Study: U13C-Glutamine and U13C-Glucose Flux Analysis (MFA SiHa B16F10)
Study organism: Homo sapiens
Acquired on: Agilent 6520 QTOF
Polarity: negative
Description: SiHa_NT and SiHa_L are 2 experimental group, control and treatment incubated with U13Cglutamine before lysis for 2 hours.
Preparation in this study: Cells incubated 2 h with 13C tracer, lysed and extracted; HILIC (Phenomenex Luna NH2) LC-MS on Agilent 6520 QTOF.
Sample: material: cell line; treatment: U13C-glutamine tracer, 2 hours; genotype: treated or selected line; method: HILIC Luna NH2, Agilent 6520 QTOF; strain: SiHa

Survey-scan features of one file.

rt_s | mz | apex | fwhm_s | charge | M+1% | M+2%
1247 | 413.864 | 3.7e3 | 7 | - | - | -
1257 | 440.944 | 5.6e3 | 24 | - | - | -
1259 | 424.978 | 4.7e3 | 21 | - | - | -
1260 | 402.996 | 3.5e4 | 21 | - | - | -
1260 | 520.916 | 2.4e4 | 22 | 1 | 15 | 14
1260 | 480.974 | 6.6e3 | 27 | - | - | -
1260 | 558.876 | 4.5e3 | 23 | - | - | -
1262 | 482.962 | 8.1e4 | 22 | 1 | 13 | 5
1262 | 542.919 | 8.2e3 | 23 | - | - | -
1263 | 504.944 | 1.2e4 | 21 | - | - | -
1263 | 403.999 | 4.4e3 | 23 | - | - | -
1264 | 580.865 | 5.6e3 | 11 | - | - | -
1266 | 524.919 | 1.0e4 | 23 | - | - | -
1266 | 158.926 | 6.0e3 | 26 | - | - | -
1267 | 485.974 | 4.7e3 | 24 | - | - | -
1271 | 622.823 | 3.9e3 | 229 | - | - | -
1272 | 545.944 | 6.9e3 | 25 | 1 | 20 | -
1274 | 603.910 | 7.7e3 | 24 | 1 | 24 | 18
1274 | 661.941 | 4.6e3 | 20 | 1 | 31 | -
1274 | 346.056 | 4.2e3 | 26 | - | - | -
1275 | 505.989 | 2.3e5 | 21 | 1 | 13 | 4
1275 | 426.023 | 6.9e4 | 24 | 1 | 14 | 3
1275 | 543.944 | 5.6e4 | 23 | 1 | 14 | -
1275 | 547.944 | 2.3e4 | 20 | 1 | 19 | 18
1275 | 565.949 | 2.2e4 | 22 | 1 | 19 | 10
1275 | 448.004 | 8.2e3 | 27 | - | - | -
1275 | 583.963 | 7.1e3 | 22 | 1 | 23 | -
1275 | 312.899 | 5.1e3 | 164 | 1 | 22 | -
1276 | 581.901 | 7.0e3 | 26 | - | - | -
1276 | 587.936 | 4.8e3 | 24 | - | - | -
1276 | 408.012 | 4.0e3 | 25 | - | - | -
1277 | 527.970 | 2.3e4 | 24 | 1 | 15 | -
1277 | 503.999 | 5.8e3 | 23 | - | - | -
1277 | 643.929 | 4.4e3 | 19 | - | - | -
1289 | 194.905 | 4.1e3 | 7 | - | - | -
1292 | 413.858 | 4.3e3 | 37 | - | - | -
1306 | 194.937 | 4.8e3 | 15 | - | - | -
1308 | 413.865 | 4.9e3 | 17 | - | - | -
1316 | 194.931 | 5.5e3 | 10 | - | - | -
1327 | 442.016 | 1.0e4 | 22 | 1 | 17 | -
